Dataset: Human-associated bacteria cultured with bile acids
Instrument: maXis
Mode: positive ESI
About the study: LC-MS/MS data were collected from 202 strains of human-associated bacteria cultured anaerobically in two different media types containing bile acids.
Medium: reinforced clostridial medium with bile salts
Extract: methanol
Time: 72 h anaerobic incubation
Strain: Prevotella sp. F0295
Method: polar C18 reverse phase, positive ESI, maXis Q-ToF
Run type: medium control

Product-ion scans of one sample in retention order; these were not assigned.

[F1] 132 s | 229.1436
84.0247	48
84.0622	3
86.0766	83
87.0790	5
116.0534	100
117.0570	9
118.0674	4
127.0716	2
129.0849	3
138.0736	4
170.0690	2
182.0170	2
183.0997	7

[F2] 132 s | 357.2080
84.0611	43
86.0776	90
95.0410	14
95.9958	12
103.9099	12
120.0681	29
127.0692	46
129.0471	15
129.0851	41
130.0336	24
132.0636	19
143.1038	56
155.0669	100
159.0742	20
182.1012	12
195.0618	13
197.0960	12
202.1600	14
211.0378	12
214.9613	14
215.0975	11
227.0226	12
252.1036	14
254.1508	12
260.1569	13
272.0955	12
310.1176	14
314.1690	13

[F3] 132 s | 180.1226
83.0375	9
84.0248	22
84.0605	100
86.0768	31
96.9975	12
97.9135	10
97.9514	16
100.9135	11
110.0183	6
111.0566	8
113.9385	7
116.9127	9
120.0663	8
122.0668	6
127.0719	8
129.0858	10
130.0727	14
133.0379	8
136.0589	14
136.9121	6
139.0633	9
147.0982	11
153.1181	8
154.0026	7
158.0107	5
164.0678	8
165.0874	8

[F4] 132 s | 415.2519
84.0237	19
84.0624	28
86.0417	14
86.0762	100
110.0528	77
116.0585	18
127.0669	23
129.0832	39
143.1064	13
158.0738	14
173.0768	15
183.1021	26
185.1299	15
185.1495	18
201.1142	17
203.0930	81
209.1204	14
215.1358	14
224.0232	15
230.1095	14
267.1572	23
275.2037	14
294.0923	15
302.1073	14
303.0834	16
317.8528	15
382.1387	21
390.2429	14

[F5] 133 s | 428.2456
84.0617	4
86.0404	11
86.0761	12
102.0397	3
114.0497	18
114.0746	4
115.0685	5
124.0609	6
127.0691	4
129.0850	5
130.0335	24
136.0598	3
147.0604	37
148.0648	4
155.0646	4
156.0610	8
157.1181	11
175.1034	4
185.0798	5
197.1182	5
225.1195	3
227.0937	9
244.1199	100
245.1207	4
261.0790	4
263.7276	4
345.1375	6
384.1978	3

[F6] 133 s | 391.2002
84.0227	8
84.0624	11
86.0401	22
86.0766	25
97.0084	7
120.0639	14
121.0476	7
132.0618	7
164.0926	29
177.0889	9
189.0730	27
194.1027	7
196.1234	12
212.1169	23
230.1289	100
231.1290	21
242.0935	7
253.0951	8
263.1678	16
307.1577	32
309.1714	58
310.1821	11
337.1645	8
339.1862	7
355.1825	26
357.1900	12
358.1924	8
373.1941	11

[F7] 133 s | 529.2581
86.0758	39
110.0535	39
120.0619	23
127.0720	43
129.0853	35
141.0508	22
152.0413	32
155.0660	23
187.0947	100
198.1134	27
203.0887	63
213.1473	25
223.1413	41
226.1070	16
230.1033	22
240.1267	19
244.0844	20
244.1170	36
245.0918	18
251.1038	19
254.1038	17
331.1496	26
361.1878	15
408.1847	17
438.1856	18
484.1961	21
517.2325	16
525.2153	16

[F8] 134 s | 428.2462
84.0254	3
84.0593	2
86.0408	3
86.0781	12
110.0530	3
114.0486	7
115.0693	5
120.0634	2
129.0827	4
130.0338	14
147.0615	48
147.1002	2
148.0667	3
157.1185	9
167.0705	2
171.0605	3
173.1158	2
227.0905	9
244.1182	100
245.1233	6
268.1190	2
309.1617	2

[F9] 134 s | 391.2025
86.0765	15
98.0757	11
116.0544	16
120.0626	12
129.0857	11
138.0753	6
150.0767	10
164.0921	24
168.0870	11
172.0826	11
185.0827	6
189.0746	28
194.1026	6
196.0795	6
196.1213	8
212.1161	18
216.1127	21
229.1433	14
230.1276	100
231.1318	12
248.1384	13
263.1696	5
307.1573	42
309.1705	48
355.1794	35
357.1948	13
373.1952	8
375.2084	6

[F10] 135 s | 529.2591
84.0628	33
86.0407	18
86.0763	25
87.0414	21
102.0378	14
110.0518	30
113.0518	14
127.0696	49
129.0849	46
136.0587	19
155.0660	22
169.0841	15
171.0619	28
178.0528	15
187.0574	26
187.0944	100
203.0909	27
205.0862	14
217.0758	15
226.1091	14
244.1203	53
299.1322	14
308.1203	15
314.1360	24
331.1617	12
433.1892	13
481.2306	13
496.1613	13

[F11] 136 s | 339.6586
84.0251	13
84.0607	21
86.0405	30
86.0766	29
110.0539	100
115.0706	16
116.0549	11
120.0640	100
129.0860	38
130.0325	15
136.0606	8
147.0625	15
155.0763	32
171.0633	10
175.1059	26
177.0885	47
186.0730	10
227.0916	31
244.1175	32
244.1570	9
248.1046	15
249.0899	12
266.1151	63
288.1012	18
305.1296	22
306.1197	12
323.1392	39
324.1383	14

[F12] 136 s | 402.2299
84.0247	44
84.0605	88
86.0399	21
86.0765	100
87.0356	17
102.0356	15
110.0537	78
115.0701	21
120.0620	26
127.0686	15
129.0850	87
130.0333	20
130.0874	20
133.0453	86
136.0593	26
140.0649	12
143.1028	12
155.0680	26
157.0834	27
171.0979	42
172.0956	13
175.1024	16
183.1387	13
187.0923	14
197.1144	19
226.1428	14
232.1167	18
244.1185	22

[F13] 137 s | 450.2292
84.0226	8
84.0613	24
86.0408	19
86.0775	18
87.0814	11
101.0527	9
110.0529	20
127.0695	8
129.0860	49
136.0589	14
143.0657	9
155.0675	9
156.0605	16
166.0793	7
167.0724	8
171.0636	20
171.1002	8
175.1078	8
189.0747	14
197.0924	12
244.1308	7
322.1679	31
364.1803	9
386.2036	8
405.2025	18
406.2156	7
433.2008	14
450.2293	100

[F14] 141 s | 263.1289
84.0243	15
84.0609	75
86.0769	100
87.0805	9
91.0361	9
103.0340	6
110.0538	27
112.0714	6
115.0692	6
120.0640	40
127.0697	8
129.0850	30
130.0706	11
133.0163	9
137.0590	5
147.0984	7
150.0417	7
150.0752	6
156.0597	9
157.1188	12
158.0456	5
158.0831	6
166.0734	10
203.0687	7
226.1439	7
243.1602	5
244.1565	18
246.1593	5

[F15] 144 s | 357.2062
84.0247	39
84.0607	48
86.0763	74
102.0362	17
110.0537	17
115.0691	36
120.0631	14
129.0857	97
130.0338	29
143.1010	13
148.0447	37
156.0622	15
181.1209	18
183.1374	15
187.0938	44
197.1153	11
198.1123	24
226.1077	100
227.1078	16
228.1585	16
229.1431	11
243.1262	11
261.1350	12
272.1266	14
294.1711	11
322.1708	14
339.1953	21
342.2422	14

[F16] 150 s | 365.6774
84.0272	23
84.0614	64
86.0770	100
87.0360	12
94.0485	12
110.0536	23
112.0672	15
113.0549	15
120.0645	93
121.0669	18
129.0863	62
130.0714	17
136.0589	56
155.0643	27
156.0639	13
167.0680	59
169.1193	16
173.1155	15
182.0684	18
183.1355	13
195.0989	12
211.0957	12
216.0748	12
217.1211	27
244.1558	91
253.1545	16
257.1534	11
263.1307	12

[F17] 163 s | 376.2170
86.0769	28
87.0800	4
103.0363	3
104.0369	4
110.0536	12
120.0631	71
121.0660	8
129.0864	5
143.1048	3
146.0476	3
159.0761	6
166.0718	6
167.0685	5
169.1185	7
172.1008	7
183.1362	26
185.1517	3
188.0571	3
211.1305	4
217.1223	15
218.1275	4
223.1421	7
229.1440	100
230.1487	13
244.1571	4
245.1188	6
251.1399	7
263.1260	4

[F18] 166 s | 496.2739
86.0768	11
110.0528	3
113.0529	5
114.0733	5
115.0681	4
116.0542	5
120.0635	7
127.0706	6
129.0876	6
136.0607	7
155.0664	10
169.0454	9
169.1195	8
183.0644	20
183.1364	100
184.1385	17
211.1303	9
215.1262	7
226.1424	4
229.1394	6
231.1566	9
238.1085	15
266.1046	71
267.1066	14
328.2166	4
351.1962	73
352.2000	15
379.1882	5

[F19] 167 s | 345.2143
86.0767	17
110.0536	96
111.0566	4
116.0543	12
138.0501	7
166.0472	10
169.0950	2
178.1200	21
179.1231	2
183.1364	9
184.1384	2
206.1170	8
211.1336	6
223.1448	85
224.1448	8
229.1437	35
233.1284	6
234.1112	5
251.1399	100
252.1418	14
261.1261	3
279.1360	3
319.2057	3
330.1856	4

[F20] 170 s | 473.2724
86.0773	16
110.0539	6
116.0516	2
120.0639	17
159.0794	2
171.1017	3
183.1354	7
184.1356	2
200.1270	3
201.1103	2
207.0977	3
211.1271	2
212.1375	2
217.1222	41
218.1259	8
229.1441	100
230.1456	10
245.1190	8
263.1281	4
320.1513	2
360.1885	2

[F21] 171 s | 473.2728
84.0593	4
86.0760	11
110.0529	3
116.0564	4
120.0633	9
136.0612	3
183.1358	8
185.1183	3
201.1170	4
211.1301	5
217.1221	32
218.1267	10
229.1436	100
230.1475	14
245.1166	9
246.1204	3
263.1288	5
302.1577	3
376.2215	2

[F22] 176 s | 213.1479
81.0485	4
84.0603	12
86.0768	46
91.0387	4
95.0300	3
97.0469	4
98.0432	3
98.0749	7
100.0574	16
107.0552	4
109.0541	4
111.0725	6
111.0972	3
112.0594	5
113.0153	3
114.0742	10
126.0716	3
139.0643	4
139.9897	4
140.1279	100
141.1306	16
154.0597	12
155.1377	3
168.1235	23
185.1501	11
187.1208	4
211.0810	4
213.1466	15

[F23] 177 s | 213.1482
77.0170	5
81.0500	10
84.0597	28
84.9398	22
85.0455	7
86.0782	27
87.0798	6
99.0436	8
100.0564	9
107.0300	6
113.0155	9
114.0733	22
115.0783	12
124.0569	6
125.9708	6
137.0514	5
138.0765	12
140.1282	100
141.1349	11
143.0204	6
149.9309	6
165.0869	6
167.1356	6
168.1282	17
169.1278	14
170.0878	8
183.1418	6
213.1451	8

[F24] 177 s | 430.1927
84.0248	18
86.0777	10
102.0385	10
188.0590	7
195.0682	5
199.1677	4
200.1712	5
245.1801	4
248.1053	5
270.1255	5
301.1485	5
310.1560	29
316.1332	9
330.1283	14
365.6655	7
366.1718	5
380.1696	6
380.6584	100
381.1589	53
381.6602	22
385.1841	4
405.1735	4
407.1892	7
407.6954	5
408.2013	8
411.1142	6
423.1846	7
430.1925	51

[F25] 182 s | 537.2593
86.0753	46
115.0687	24
120.0625	52
129.0865	47
136.0603	67
175.1032	34
182.1035	24
183.1324	27
216.1120	75
217.1138	24
229.1461	32
233.0809	25
296.8886	25
309.1406	26
313.1438	100
314.1619	25
361.1685	33
362.1843	23
367.0300	27
397.1908	30
399.1948	23
405.2098	43
495.2357	60
495.7408	60
510.7608	49
529.7360	26
535.2610	27
537.2637	27

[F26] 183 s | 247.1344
78.0217	4
84.0290	6
84.0603	7
91.0353	11
93.0511	3
97.0473	7
103.0354	13
113.0186	11
113.0875	5
115.0386	4
117.0498	7
119.0558	7
120.0636	100
121.0665	8
122.0726	3
130.0477	7
132.0653	4
142.0940	4
148.9732	4
156.0755	13
159.0868	3
174.1156	51
198.1173	3
201.8599	4
202.0579	4
202.1163	5
219.1382	6
247.1335	5

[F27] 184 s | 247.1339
84.0598	3
92.0381	5
98.0418	4
100.0558	3
103.0394	11
105.0531	6
111.0599	3
113.0172	13
117.0572	7
119.0501	3
120.0638	100
122.0663	3
133.0660	4
141.0330	3
148.0603	10
154.0553	3
156.0773	7
157.0812	4
174.1149	45
175.1199	6
189.0894	4
197.0807	4
199.1241	4
200.0200	4
201.0930	6
202.1013	3
245.1065	5
247.1340	3

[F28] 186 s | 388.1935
171.1352	65
172.1379	15
177.0887	9
247.0235	9
288.1280	9
297.1328	42
298.1329	17
300.0760	9
320.1363	37
332.1846	8
345.6628	12
346.1521	9
346.6753	13
347.6689	9
359.6595	23
360.1558	11
360.6610	18
361.6530	13
362.1560	12
368.6670	100
369.1708	20
369.6593	10
384.6649	14
385.1633	11

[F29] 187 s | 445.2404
86.0767	8
120.0636	10
127.0698	10
136.0598	100
137.0639	9
155.0666	36
183.1358	3
217.1219	45
218.1253	10
226.1464	3
229.1440	78
230.1465	9
235.1330	35
236.1368	6
245.1181	33
246.1216	5
252.1265	6
254.1426	4
263.1293	15
286.1685	24
287.1701	5
302.1425	4
337.2185	5
371.1987	3
383.2231	33
384.2257	7
399.1994	17
400.2018	5

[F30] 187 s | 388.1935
120.0635	48
130.0499	23
166.0707	19
171.1359	100
172.1384	17
177.0882	22
197.1148	25
199.1305	28
297.1323	39
298.1388	30
320.1373	62
332.1725	22
345.6613	36
346.6663	20
360.6541	19
368.6678	93
369.1712	31
369.6743	33
370.1712	22
375.6536	17
384.6614	23
386.1677	17

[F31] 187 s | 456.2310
116.0518	4
119.0339	3
120.0650	13
129.0846	4
136.0589	100
137.0649	4
155.0664	4
169.0811	3
199.0951	4
215.1280	4
217.1179	9
219.1348	5
227.0891	5
229.1438	9
235.1336	31
236.1344	7
245.1159	6
247.1286	3
263.1309	4
269.1136	3
292.1221	4
374.1632	3
381.1830	3
383.2224	6
393.1825	3
405.2015	7
411.1809	3
439.1844	8

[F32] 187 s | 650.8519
84.0603	4
86.0766	7
120.0645	7
133.0462	6
136.0595	7
155.0662	7
173.1154	17
183.1359	5
197.1175	4
201.1108	28
213.0751	11
217.1243	7
230.1029	100
231.1037	16
244.1190	8
245.1208	7
252.1212	6
261.1154	4
300.1832	30
301.1855	7
337.2173	22
365.2130	29
366.2176	7
399.2035	6
463.2514	7
594.3244	20
595.3316	4
609.3397	15

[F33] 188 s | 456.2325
86.0769	3
116.0506	3
119.0323	3
120.0641	8
136.0603	100
137.0627	13
198.1082	3
209.0788	3
217.1218	9
218.1231	3
219.1389	5
227.0954	3
228.0975	5
229.1440	10
235.1333	29
236.1356	6
237.1480	3
263.1229	3
292.1179	9
295.1398	3
325.1668	7
325.6692	4
367.6726	3
383.2255	6
405.2095	7
428.8904	3
439.1897	12
440.2061	3

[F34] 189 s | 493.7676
86.0762	17
116.0537	100
117.0562	15
119.0369	13
120.0628	32
129.0851	15
136.0593	97
155.0656	23
166.0745	17
183.1361	45
217.1221	28
226.1064	16
229.1453	23
235.1322	36
245.1206	29
252.1224	15
253.1279	15
254.1416	15
263.1271	20
337.2151	60
338.2206	14
361.1956	15
365.2179	43
394.2432	17
399.1884	32
408.1764	16
480.2714	25
484.2932	17

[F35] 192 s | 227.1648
82.0432	4
83.9566	3
84.0239	4
84.0620	4
86.0426	4
86.0760	100
87.0797	8
91.0357	4
93.0498	4
94.9603	4
97.0790	3
98.0782	11
100.0728	3
112.0082	7
114.0737	32
115.0685	4
115.9844	3
125.0920	5
126.0774	4
133.0668	3
154.1434	32
161.0123	3
167.9724	4
170.0912	10
182.1420	17
183.1430	3
199.1631	4
202.0278	4

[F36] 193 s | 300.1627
84.0597	4
86.0794	4
104.0401	5
108.0380	4
116.0549	11
119.0349	4
120.0630	4
124.0596	5
130.0497	100
131.0547	9
143.1029	3
144.0626	7
149.0420	4
157.9980	5
159.0779	12
171.0985	4
178.0195	4
190.9049	4
190.9821	4
229.8679	4
247.0490	4
259.1339	5
268.8648	4
274.0484	4
275.0698	4
289.0351	5
297.1778	4
298.1044	5

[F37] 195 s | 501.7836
84.0597	11
86.0769	27
120.0638	12
127.0733	12
136.0605	27
155.0665	23
183.1383	13
185.1521	36
213.1473	42
217.1177	23
218.1349	9
229.1424	100
230.1531	7
235.1303	8
244.1154	22
245.1140	20
268.1588	14
269.1477	12
278.1413	9
286.1655	13
318.1409	7
383.2183	27
384.2245	14
400.2032	11
408.1885	9
425.1982	8
446.2736	7
496.7341	7

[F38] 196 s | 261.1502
86.0775	8
87.0206	3
91.0358	4
103.0366	9
105.0522	9
113.0202	5
114.0736	10
117.0479	3
119.8820	2
120.0638	100
121.0737	2
129.0562	3
132.0655	10
148.0625	2
160.0626	3
170.0909	4
171.1042	3
188.1306	24
190.0314	3
190.9391	2
206.0447	2
212.0346	2
216.1273	11
230.9168	2
233.1633	3
234.1633	3
250.0595	2
261.1465	5

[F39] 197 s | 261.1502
79.0328	2
84.0259	4
86.0785	13
91.0347	13
93.0506	5
95.0126	2
103.0347	18
105.0522	16
113.0149	5
114.0751	7
115.0751	4
119.8801	2
120.0638	100
121.0666	8
125.0096	2
129.0541	2
132.0639	3
146.0797	4
148.0569	2
171.0968	4
174.0814	2
179.0180	2
188.1307	24
189.1345	5
207.9346	3
216.1283	9
233.1577	4
242.1194	4

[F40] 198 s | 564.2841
86.0763	25
116.0578	17
132.1744	18
136.0591	30
140.0641	18
171.1372	39
175.9934	15
185.0774	15
227.0905	23
229.1120	21
229.1419	21
230.1023	27
245.1153	27
342.1850	31
345.1791	17
346.1796	26
348.2071	15
360.1923	18
401.2852	16
421.1978	15
455.2660	32
458.7355	16
472.2931	26
485.2639	23
492.2247	28
507.7336	100
510.7524	17
538.7283	18

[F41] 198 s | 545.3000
86.0786	25
120.0636	19
136.0619	15
137.0640	19
155.0653	29
173.1149	64
174.1195	18
183.1361	15
201.1107	67
202.1074	15
217.1235	38
229.1451	100
230.1507	17
261.1115	13
263.1288	15
264.1171	13
270.1450	15
286.1670	42
300.1862	62
301.1846	25
303.1685	15
360.1836	19
380.1970	16
383.2228	67
385.2252	13
399.1995	22
408.1842	26
463.2585	21

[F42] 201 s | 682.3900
86.0771	23
102.0388	11
120.0641	20
127.0696	9
129.0844	15
169.1206	7
226.1085	13
227.1118	9
263.1270	18
264.1328	15
312.1605	10
340.1531	9
357.1987	8
360.1848	100
361.1876	9
395.2554	8
402.2408	11
453.2412	11
454.2427	9
493.2784	7
519.2881	8
626.3473	8
635.3667	7
643.8648	8
646.2856	7
653.3619	14
657.3195	7
680.3588	15

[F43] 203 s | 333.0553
98.0796	7
117.9800	8
123.9911	8
130.0484	42
131.0505	17
158.0627	11
170.0454	8
174.0461	8
177.0403	11
177.9621	7
178.9218	6
184.1023	12
187.1070	7
203.0740	9
210.8272	12
215.9143	7
235.0351	11
241.1121	7
246.0036	10
250.9241	11
270.0677	9
324.0062	4
331.2043	7
333.0536	100

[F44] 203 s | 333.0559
84.0630	4
91.0349	8
95.0069	4
108.0264	4
110.0503	4
118.0464	6
130.0488	50
131.0569	10
136.9186	5
140.0646	5
145.0698	5
159.0785	4
177.0414	5
183.0276	5
183.1328	4
201.0517	4
205.0926	4
234.1203	6
234.1852	6
237.0864	7
253.1453	5
277.0148	6
279.0818	6
287.0214	4
310.9094	5
328.0604	4
328.8613	4
333.0549	100

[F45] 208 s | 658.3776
84.0620	25
86.0756	81
87.0405	14
116.0539	17
120.0645	42
129.0850	30
159.0588	16
188.0864	12
201.1156	12
217.1279	15
229.0942	13
229.1378	14
243.1252	15
245.1020	100
246.1078	20
296.1895	17
314.1779	13
341.1703	13
376.7237	12
424.7481	22
425.2127	16
440.2648	14
455.2641	17
506.7059	13
583.3296	67
638.3381	15
641.0291	13
655.3248	13

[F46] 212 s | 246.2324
84.0624	3
86.0779	2
88.0574	16
89.0600	4
95.0292	3
102.0728	9
106.0683	18
157.9735	3
163.0822	4
167.0648	3
178.9243	5
184.1923	3
197.9993	3
200.0195	2
202.1954	3
202.9321	3
207.8432	4
209.9247	5
226.8248	2
228.2220	29
246.2325	100

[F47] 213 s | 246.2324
83.0412	3
86.0421	3
86.0767	4
88.0561	43
91.0330	2
96.0422	3
98.0466	5
98.9677	3
100.9881	2
102.0370	3
102.0739	12
106.0681	15
109.0783	3
120.0621	5
121.0683	3
129.0029	2
130.0744	6
133.0584	4
133.0865	3
163.0969	5
171.0480	4
202.2038	4
205.1192	3
208.9662	3
224.9259	4
228.2233	25
229.2289	3
246.2325	100

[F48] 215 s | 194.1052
90.9575	6
105.0085	7
105.0276	6
107.0306	28
110.0870	9
116.9666	7
121.0676	6
124.0956	6
125.0567	5
134.9277	7
135.0299	100
136.0302	9
171.0300	6
178.0465	5
194.1063	19

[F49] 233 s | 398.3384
132.9722	14
183.1361	9
192.9286	8
196.8869	5
216.9401	8
228.8419	6
229.0649	10
262.8788	9
283.9293	7
288.8414	9
291.0752	12
294.8950	8
303.9937	10
306.9254	6
337.1348	7
342.1072	9
353.0267	10
379.0155	10
385.0980	5
396.1876	8
398.3369	100

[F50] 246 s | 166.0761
84.0325	6
84.9399	100
91.0340	8
102.9421	4
103.0200	4
120.0598	16
122.0769	7
123.0804	4
124.0699	15
134.9089	6
147.0755	5
164.0777	5

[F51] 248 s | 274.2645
85.0813	1
88.0563	15
89.0615	1
100.9731	1
102.0723	9
106.0679	12
107.0688	1
108.0719	1
121.0445	1
140.9012	1
144.0212	1
152.9313	1
162.9061	1
163.8936	1
170.9122	1
170.9363	1
171.1011	1
181.0176	1
194.9379	1
206.9657	1
212.2253	1
213.0030	1
217.0790	1
230.2378	2
231.0509	1
256.2546	21
257.2558	3
274.2651	100
